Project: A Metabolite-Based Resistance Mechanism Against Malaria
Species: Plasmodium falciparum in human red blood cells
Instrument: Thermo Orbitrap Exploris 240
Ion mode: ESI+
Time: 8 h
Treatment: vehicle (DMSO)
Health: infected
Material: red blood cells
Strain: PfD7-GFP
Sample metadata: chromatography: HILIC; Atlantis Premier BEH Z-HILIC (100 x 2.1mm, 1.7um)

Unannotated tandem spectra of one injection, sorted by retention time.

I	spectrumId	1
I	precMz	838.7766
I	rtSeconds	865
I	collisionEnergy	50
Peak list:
{110.0712, 100}
{479.9621, 41}
{120.0802, 41}
{705.6399, 40}
{95.0305, 39}
{102.9662, 39}
{136.0760, 38}
{157.0383, 37}

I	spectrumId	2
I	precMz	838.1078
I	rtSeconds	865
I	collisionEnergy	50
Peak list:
{110.0716, 100}
{634.4193, 64}
{697.2212, 58}
{272.1391, 58}
{165.8959, 55}
{193.0508, 53}

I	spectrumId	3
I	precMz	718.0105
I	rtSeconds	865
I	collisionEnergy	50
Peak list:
{136.0620, 100}
{481.9607, 38}
{485.1454, 33}
{205.7287, 29}

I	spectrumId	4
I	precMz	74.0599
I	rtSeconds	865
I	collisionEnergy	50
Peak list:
{46.0651, 100}
{74.0600, 6}

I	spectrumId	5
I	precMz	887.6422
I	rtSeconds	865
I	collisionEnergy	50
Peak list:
{110.0714, 100}
{129.1029, 41}
{193.8451, 33}
{95.8751, 32}

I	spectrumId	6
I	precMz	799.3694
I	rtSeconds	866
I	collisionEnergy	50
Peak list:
{792.3645, 100}
{553.3104, 84}

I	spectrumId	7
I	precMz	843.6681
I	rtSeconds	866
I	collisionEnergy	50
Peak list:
{413.9076, 100}
{556.3019, 95}

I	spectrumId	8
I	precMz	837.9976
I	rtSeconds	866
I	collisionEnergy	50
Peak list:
{110.0714, 100}
{636.1624, 44}
{316.3177, 41}
{137.1656, 41}
{279.9214, 40}
{412.3598, 39}

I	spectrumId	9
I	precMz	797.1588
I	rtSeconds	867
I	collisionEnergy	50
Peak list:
{654.3625, 100}
{767.4431, 90}
{553.3105, 52}
{768.4464, 45}
{655.3577, 38}
{524.2531, 37}
{467.1888, 37}
{538.2234, 33}
{523.2330, 33}
{502.2807, 30}

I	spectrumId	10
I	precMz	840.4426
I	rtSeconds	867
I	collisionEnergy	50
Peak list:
{702.3885, 100}

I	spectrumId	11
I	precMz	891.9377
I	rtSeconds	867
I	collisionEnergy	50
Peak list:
{806.3617, 100}
{402.4587, 80}

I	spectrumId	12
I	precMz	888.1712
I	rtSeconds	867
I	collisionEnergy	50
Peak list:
{726.3726, 100}

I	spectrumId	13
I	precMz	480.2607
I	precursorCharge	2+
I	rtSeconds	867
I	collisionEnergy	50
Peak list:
{228.4370, 100}
{365.3605, 98}
{671.9314, 85}
{123.7168, 84}
{242.3622, 80}
{126.9418, 78}

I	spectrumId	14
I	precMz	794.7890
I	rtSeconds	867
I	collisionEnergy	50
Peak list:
{162.0274, 100}
{94.0829, 97}
{418.6828, 95}
{271.0744, 90}

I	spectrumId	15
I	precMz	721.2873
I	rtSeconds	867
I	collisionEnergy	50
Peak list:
{435.3184, 100}
{528.9830, 95}
{464.6685, 95}
{497.4707, 92}
{479.0321, 90}
{400.9319, 87}
{604.3474, 80}
{451.3138, 75}
{601.9639, 72}
{561.1232, 71}

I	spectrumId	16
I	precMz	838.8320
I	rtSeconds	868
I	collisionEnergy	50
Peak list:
{110.0716, 100}
{95.1303, 37}
{649.0499, 32}
{120.0810, 31}

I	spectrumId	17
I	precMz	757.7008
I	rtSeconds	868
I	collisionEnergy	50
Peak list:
{2902.9661, 100}
{767.4504, 99}
{4560.3164, 96}
{1149.9507, 87}

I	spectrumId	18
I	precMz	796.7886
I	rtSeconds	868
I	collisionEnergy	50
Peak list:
{654.3574, 100}
{767.4487, 62}
{796.7909, 51}
{729.3972, 48}
{768.4371, 46}
{775.4484, 44}
{779.4173, 43}
{637.3231, 38}

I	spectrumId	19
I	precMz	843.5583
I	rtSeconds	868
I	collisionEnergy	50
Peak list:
{732.4249, 100}

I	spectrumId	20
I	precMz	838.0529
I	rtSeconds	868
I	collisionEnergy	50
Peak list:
{228.4306, 100}
{108.1761, 68}
{110.0713, 67}
{130.7537, 65}

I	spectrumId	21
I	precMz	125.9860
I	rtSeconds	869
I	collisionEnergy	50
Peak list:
{108.0445, 100}
{84.9598, 72}
{81.0451, 51}
{80.0497, 39}

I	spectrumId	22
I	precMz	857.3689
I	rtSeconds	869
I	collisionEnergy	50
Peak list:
{1141.6119, 100}
{1147.8193, 96}
{925.5350, 92}
{1714.4906, 83}

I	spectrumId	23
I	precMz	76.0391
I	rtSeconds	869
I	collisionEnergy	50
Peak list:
{76.0394, 100}
{49.3671, 87}
{62.2309, 84}
{62.3661, 82}
{57.0130, 72}

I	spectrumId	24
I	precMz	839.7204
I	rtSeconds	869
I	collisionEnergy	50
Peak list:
{110.0714, 100}
{638.0175, 38}
{835.2768, 36}
{120.0806, 36}
{416.6605, 35}
{344.7494, 34}

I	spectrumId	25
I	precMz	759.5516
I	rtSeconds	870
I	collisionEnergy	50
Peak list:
{441.1971, 100}

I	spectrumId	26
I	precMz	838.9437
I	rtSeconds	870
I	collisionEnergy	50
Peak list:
{1820.3195, 100}
{997.0038, 96}

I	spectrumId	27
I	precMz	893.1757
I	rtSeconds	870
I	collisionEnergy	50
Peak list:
{767.4346, 100}

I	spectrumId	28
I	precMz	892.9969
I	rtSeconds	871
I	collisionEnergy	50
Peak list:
{725.4061, 100}

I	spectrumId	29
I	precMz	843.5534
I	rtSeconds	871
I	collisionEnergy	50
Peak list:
{654.3559, 100}
{729.3928, 84}

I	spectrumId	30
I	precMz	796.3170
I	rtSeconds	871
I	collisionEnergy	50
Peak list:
{494.5342, 100}

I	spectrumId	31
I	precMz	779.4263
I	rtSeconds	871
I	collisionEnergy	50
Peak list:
{84.0807, 100}
{86.0964, 71}
{110.0711, 58}
{129.1022, 52}
{84.0445, 46}
{119.0853, 42}

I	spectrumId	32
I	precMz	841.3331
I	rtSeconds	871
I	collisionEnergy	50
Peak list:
{767.4446, 100}
{654.3599, 100}
{553.3102, 75}
{772.4298, 60}
{467.1851, 57}
{768.4449, 55}
{772.9220, 49}
{655.3639, 48}
{749.4353, 44}
{831.4608, 42}

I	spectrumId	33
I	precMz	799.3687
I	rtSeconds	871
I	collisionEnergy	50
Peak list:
{634.3510, 100}
{767.4457, 96}
{787.4534, 86}

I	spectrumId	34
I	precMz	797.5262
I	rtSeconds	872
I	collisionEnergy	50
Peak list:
{654.3569, 100}
{767.4449, 59}
{467.1895, 39}
{768.4376, 38}
{553.3111, 34}
{772.4226, 33}
{655.3640, 29}
{693.3794, 27}
{652.3289, 27}
{498.2310, 24}

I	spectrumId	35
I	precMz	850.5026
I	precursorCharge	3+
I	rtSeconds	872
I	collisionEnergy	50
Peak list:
{2387.8330, 100}
{2339.6589, 91}
{1144.1521, 85}
{1710.1647, 83}
{1049.8536, 81}
{1097.5605, 81}
{895.0754, 81}
{1512.1456, 79}
{255.9159, 74}

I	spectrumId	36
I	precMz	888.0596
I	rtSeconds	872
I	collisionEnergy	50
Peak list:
{110.0713, 100}
{129.1021, 45}
{120.0805, 34}
{197.8739, 27}

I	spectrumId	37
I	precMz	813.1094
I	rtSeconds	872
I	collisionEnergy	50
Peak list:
{110.0714, 100}
{86.0964, 62}
{120.0812, 47}
{129.1020, 42}
{100.9989, 35}
{170.9756, 35}
{459.9493, 33}

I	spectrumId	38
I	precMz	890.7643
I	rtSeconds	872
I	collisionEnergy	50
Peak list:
{767.4400, 100}
{654.3557, 89}
{866.5042, 57}
{553.3088, 49}
{768.4496, 47}
{749.4403, 46}
{772.9220, 39}
{467.1880, 38}
{655.3516, 36}
{820.4908, 35}

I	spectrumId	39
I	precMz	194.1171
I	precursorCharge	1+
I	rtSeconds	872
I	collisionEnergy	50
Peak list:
{135.0440, 100}
{194.1175, 73}
{58.0651, 29}
{107.0495, 25}
{159.8937, 15}

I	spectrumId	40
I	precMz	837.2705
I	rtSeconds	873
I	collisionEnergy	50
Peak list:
{110.0717, 100}
{568.9904, 33}
{108.8134, 32}
{129.1029, 31}

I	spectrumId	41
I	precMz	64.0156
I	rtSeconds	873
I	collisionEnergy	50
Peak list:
{47.2517, 100}
{43.6963, 93}
{48.2695, 88}

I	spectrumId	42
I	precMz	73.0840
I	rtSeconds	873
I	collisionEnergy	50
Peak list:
{73.0840, 100}
{60.5523, 4}
{58.5318, 4}
{66.4504, 4}

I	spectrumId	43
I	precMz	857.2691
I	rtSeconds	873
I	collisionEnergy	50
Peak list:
{583.2939, 100}
{559.8179, 81}
{517.8963, 80}

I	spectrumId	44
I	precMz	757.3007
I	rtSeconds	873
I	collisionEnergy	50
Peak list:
{553.3083, 100}
{593.3704, 85}
{727.4089, 80}

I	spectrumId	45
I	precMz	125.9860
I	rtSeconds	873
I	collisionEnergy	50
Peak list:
{108.0445, 100}
{84.9597, 77}
{41.8181, 49}
{55.3139, 48}
{43.4252, 48}
{78.6604, 48}
{73.2373, 46}
{61.4886, 46}
{51.1233, 45}
{62.0158, 41}

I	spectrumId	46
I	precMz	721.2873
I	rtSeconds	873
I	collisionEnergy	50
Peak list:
{1427.3372, 100}
{1019.6938, 96}

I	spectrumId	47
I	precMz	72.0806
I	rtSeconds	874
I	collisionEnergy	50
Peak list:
{72.0807, 100}
{55.0541, 1}

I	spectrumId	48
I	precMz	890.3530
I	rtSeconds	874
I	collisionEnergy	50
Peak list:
{654.3504, 100}
{767.4494, 84}
{768.4437, 63}
{866.5024, 44}
{467.1885, 39}
{820.4846, 38}
{553.3119, 37}
{840.4286, 35}
{821.4768, 34}
{466.2728, 31}

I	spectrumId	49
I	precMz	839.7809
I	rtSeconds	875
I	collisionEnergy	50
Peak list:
{110.0715, 100}
{120.0807, 56}
{93.0448, 40}
{156.0775, 38}
{129.1031, 36}
{115.0466, 33}
{186.0392, 28}

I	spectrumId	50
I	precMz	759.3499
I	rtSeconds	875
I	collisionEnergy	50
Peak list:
{759.4057, 100}
{1556.7888, 87}
{1589.8982, 79}
{1002.5176, 78}

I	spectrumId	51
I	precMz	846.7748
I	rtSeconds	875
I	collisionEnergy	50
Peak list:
{789.3736, 100}
{767.4404, 99}
{686.0760, 96}
{457.4449, 95}
{409.2831, 93}
{482.0513, 92}
{513.7303, 92}
{785.4135, 92}
{421.8848, 87}
{464.7718, 84}

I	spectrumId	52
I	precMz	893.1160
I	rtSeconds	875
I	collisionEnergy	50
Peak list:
{654.3583, 100}
{840.4420, 99}
{520.5867, 89}
{687.0251, 79}
{479.4591, 68}

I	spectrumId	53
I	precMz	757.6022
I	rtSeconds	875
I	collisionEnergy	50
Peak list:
{754.1017, 100}

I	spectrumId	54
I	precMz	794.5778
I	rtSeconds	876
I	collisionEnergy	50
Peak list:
{110.0715, 100}
{107.0792, 66}
{497.1216, 63}
{311.1703, 62}

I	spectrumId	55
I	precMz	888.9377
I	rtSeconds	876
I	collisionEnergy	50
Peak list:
{110.0715, 100}
{129.1026, 67}
{120.0810, 45}
{635.9099, 43}
{564.8856, 43}

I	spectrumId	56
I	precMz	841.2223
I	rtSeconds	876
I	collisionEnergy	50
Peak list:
{767.4455, 100}
{654.3556, 90}
{655.3627, 46}
{467.1870, 41}
{768.4487, 39}
{772.9289, 35}
{553.3107, 35}
{749.4445, 34}
{772.4265, 33}
{637.3380, 32}

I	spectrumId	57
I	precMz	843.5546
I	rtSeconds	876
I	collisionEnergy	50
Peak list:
{654.3602, 100}
{404.2719, 65}
{738.4107, 61}

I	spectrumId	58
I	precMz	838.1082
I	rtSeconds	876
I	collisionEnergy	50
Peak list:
{110.0711, 100}
{374.2737, 55}
{481.6612, 51}
{112.0329, 50}
{122.0707, 50}
{161.9984, 49}

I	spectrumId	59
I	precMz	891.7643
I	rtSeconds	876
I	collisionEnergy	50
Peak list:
{767.4372, 100}
{867.7784, 84}

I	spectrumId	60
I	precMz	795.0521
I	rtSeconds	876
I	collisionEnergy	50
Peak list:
{315.0427, 100}
{410.3744, 96}
{410.0893, 93}
{553.6998, 84}

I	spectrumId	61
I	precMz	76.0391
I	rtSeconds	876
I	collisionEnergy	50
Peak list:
{76.0396, 100}
{43.6720, 50}
{56.3235, 48}

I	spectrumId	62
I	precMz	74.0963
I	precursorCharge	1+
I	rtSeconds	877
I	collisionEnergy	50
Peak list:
{74.0964, 100}
{46.0651, 11}

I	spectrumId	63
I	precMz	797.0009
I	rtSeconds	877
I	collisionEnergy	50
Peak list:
{553.3080, 100}
{767.4420, 90}
{467.1895, 82}
{654.3593, 80}
{768.4333, 66}
{524.2432, 56}
{545.2612, 55}
{655.3630, 53}
{693.3698, 52}
{581.3259, 51}

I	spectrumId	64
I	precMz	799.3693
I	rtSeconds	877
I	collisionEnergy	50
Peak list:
{442.8663, 100}
{627.5339, 94}

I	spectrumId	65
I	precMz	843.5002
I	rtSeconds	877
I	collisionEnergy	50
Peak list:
{767.4418, 100}
{480.0507, 85}
{711.7060, 72}
{621.7060, 68}
{532.7339, 65}
{485.2846, 65}

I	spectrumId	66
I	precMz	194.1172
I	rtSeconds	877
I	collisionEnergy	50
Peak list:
{135.0444, 100}
{194.1179, 34}
{107.0492, 27}
{58.0651, 19}

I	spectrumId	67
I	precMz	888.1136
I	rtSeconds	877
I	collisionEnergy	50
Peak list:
{535.1228, 100}
{813.7302, 86}
{486.3259, 84}
{428.5408, 84}
{562.4144, 78}
{573.9020, 72}
{491.3211, 69}
{523.5519, 69}
{815.1652, 67}
{417.6501, 67}

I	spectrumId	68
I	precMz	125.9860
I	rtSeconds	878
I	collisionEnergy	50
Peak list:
{108.0447, 100}
{84.9599, 85}
{109.2719, 32}
{46.6881, 30}
{59.7310, 28}
{41.4039, 28}

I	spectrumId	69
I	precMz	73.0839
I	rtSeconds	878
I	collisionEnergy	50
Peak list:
{73.0840, 100}
{57.1786, 8}
{61.7448, 7}
{55.1861, 7}

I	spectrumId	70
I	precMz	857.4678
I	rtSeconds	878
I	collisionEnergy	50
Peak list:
{417.7680, 100}
{719.3522, 98}

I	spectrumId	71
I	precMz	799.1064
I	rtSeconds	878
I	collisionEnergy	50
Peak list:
{795.9010, 100}
{745.0809, 95}
{481.3055, 93}

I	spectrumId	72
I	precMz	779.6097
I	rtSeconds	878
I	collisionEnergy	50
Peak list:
{802.7258, 100}
{831.0656, 97}
{780.0778, 86}

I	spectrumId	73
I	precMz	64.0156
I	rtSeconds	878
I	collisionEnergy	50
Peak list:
{60.8218, 100}
{40.2248, 94}
{55.0197, 87}

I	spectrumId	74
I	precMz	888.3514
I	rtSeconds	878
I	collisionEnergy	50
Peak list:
{110.0714, 100}
{129.1023, 45}
{184.8890, 31}
{233.2558, 30}
{694.4020, 25}

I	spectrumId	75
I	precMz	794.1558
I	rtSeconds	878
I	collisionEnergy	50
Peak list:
{601.5215, 100}
{110.0711, 99}
{456.2354, 97}
{135.8268, 91}
{575.6443, 88}
{162.0570, 83}

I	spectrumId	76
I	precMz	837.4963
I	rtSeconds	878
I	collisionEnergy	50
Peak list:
{110.0710, 100}
{225.9006, 37}
{221.0802, 36}
{119.0143, 34}

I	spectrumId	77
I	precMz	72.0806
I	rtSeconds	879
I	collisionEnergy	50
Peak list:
{72.0807, 100}
{55.0541, 1}

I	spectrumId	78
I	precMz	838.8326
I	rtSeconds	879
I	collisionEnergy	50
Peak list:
{110.0713, 100}
{120.0810, 40}
{238.0826, 30}
{749.4237, 28}
{437.8809, 26}

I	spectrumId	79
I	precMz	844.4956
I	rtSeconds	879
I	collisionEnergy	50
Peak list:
{844.4555, 100}
{3852.3516, 92}
{844.6558, 92}
{1060.5488, 83}

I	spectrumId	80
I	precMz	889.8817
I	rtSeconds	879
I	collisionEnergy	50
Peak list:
{468.1750, 100}
{553.3080, 86}
{412.2181, 86}
{436.5713, 83}
{430.7825, 79}

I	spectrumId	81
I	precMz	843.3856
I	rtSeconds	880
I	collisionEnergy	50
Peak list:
{843.3923, 100}
{654.3565, 90}
{652.7204, 76}

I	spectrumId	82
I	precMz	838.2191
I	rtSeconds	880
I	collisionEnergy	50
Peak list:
{145.7224, 100}
{112.9898, 87}
{436.4511, 85}
{142.4185, 78}
{142.9059, 68}

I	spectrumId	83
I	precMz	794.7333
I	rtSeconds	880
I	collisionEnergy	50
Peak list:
{232.5901, 100}
{782.9099, 99}
{524.3741, 89}
{94.1617, 89}
{209.6804, 87}
{113.5775, 86}

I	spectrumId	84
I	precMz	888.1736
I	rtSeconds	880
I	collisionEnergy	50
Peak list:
{110.0714, 100}
{94.1272, 41}
{721.2509, 38}
{739.5461, 36}
{463.5222, 36}
{675.4147, 35}

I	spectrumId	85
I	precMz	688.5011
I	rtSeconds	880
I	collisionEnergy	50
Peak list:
{110.0716, 100}
{86.0965, 85}
{84.0808, 64}
{129.1022, 48}
{226.1631, 35}
{191.8503, 35}

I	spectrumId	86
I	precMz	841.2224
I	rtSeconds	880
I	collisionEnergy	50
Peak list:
{767.4402, 100}
{654.3578, 96}
{768.4448, 59}
{553.3114, 55}
{749.4448, 47}
{524.2504, 39}
{772.4250, 39}
{820.4834, 32}
{466.2763, 31}
{655.3596, 30}

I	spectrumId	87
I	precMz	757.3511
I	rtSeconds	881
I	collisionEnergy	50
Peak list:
{693.3968, 100}
{656.3802, 99}

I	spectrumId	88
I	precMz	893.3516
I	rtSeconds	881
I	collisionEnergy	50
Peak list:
{654.3550, 100}
{555.6575, 78}
{773.4427, 75}
{876.4963, 73}
{572.1342, 71}
{777.7068, 70}

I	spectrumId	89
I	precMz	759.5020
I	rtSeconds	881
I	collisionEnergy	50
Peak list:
{485.9693, 100}

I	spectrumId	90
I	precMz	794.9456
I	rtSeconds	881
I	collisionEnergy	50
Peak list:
{139.3251, 100}
{143.4423, 93}
{445.2708, 92}
{145.1091, 82}

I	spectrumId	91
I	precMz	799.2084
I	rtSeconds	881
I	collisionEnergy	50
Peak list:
{749.4454, 100}
{484.2824, 97}

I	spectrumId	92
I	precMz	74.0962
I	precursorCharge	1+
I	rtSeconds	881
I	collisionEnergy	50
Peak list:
{74.0963, 100}
{46.0650, 11}

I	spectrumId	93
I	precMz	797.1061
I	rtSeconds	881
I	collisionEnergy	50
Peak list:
{654.3582, 100}
{767.4438, 77}
{467.1908, 47}
{553.3091, 46}
{484.2870, 44}
{768.4568, 40}
{772.9357, 39}
{747.3918, 39}
{655.3713, 36}
{497.2147, 35}

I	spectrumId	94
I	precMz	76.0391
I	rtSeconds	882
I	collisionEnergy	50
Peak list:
{76.0394, 100}
{68.6375, 60}
{66.4390, 60}
{42.7777, 58}
{42.2553, 54}

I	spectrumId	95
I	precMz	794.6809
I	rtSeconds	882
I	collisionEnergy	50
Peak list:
{110.0712, 100}
{124.9556, 64}
{89.9406, 59}
{367.1711, 57}
{99.9441, 56}

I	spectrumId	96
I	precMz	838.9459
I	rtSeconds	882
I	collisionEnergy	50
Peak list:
{129.1023, 100}
{110.0708, 92}
{120.0812, 92}
{645.0020, 47}
{385.3674, 45}
{594.5110, 43}
{112.8603, 40}
{186.7845, 40}

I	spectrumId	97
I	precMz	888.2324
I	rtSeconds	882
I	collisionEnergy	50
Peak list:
{110.0716, 100}
{228.4242, 47}
{94.5892, 44}
{94.5337, 39}
{140.0505, 36}
{166.6713, 35}
{280.2811, 33}

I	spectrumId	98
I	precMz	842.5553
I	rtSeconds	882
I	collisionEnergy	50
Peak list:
{606.7402, 100}

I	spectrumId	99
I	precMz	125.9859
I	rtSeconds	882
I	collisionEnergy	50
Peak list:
{108.0445, 100}
{84.9598, 79}
{119.1400, 63}
{65.9609, 62}
{72.9513, 58}

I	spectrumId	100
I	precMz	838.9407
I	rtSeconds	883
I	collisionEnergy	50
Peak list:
{110.0713, 100}
{129.1023, 31}
{120.0810, 23}
{95.0777, 20}
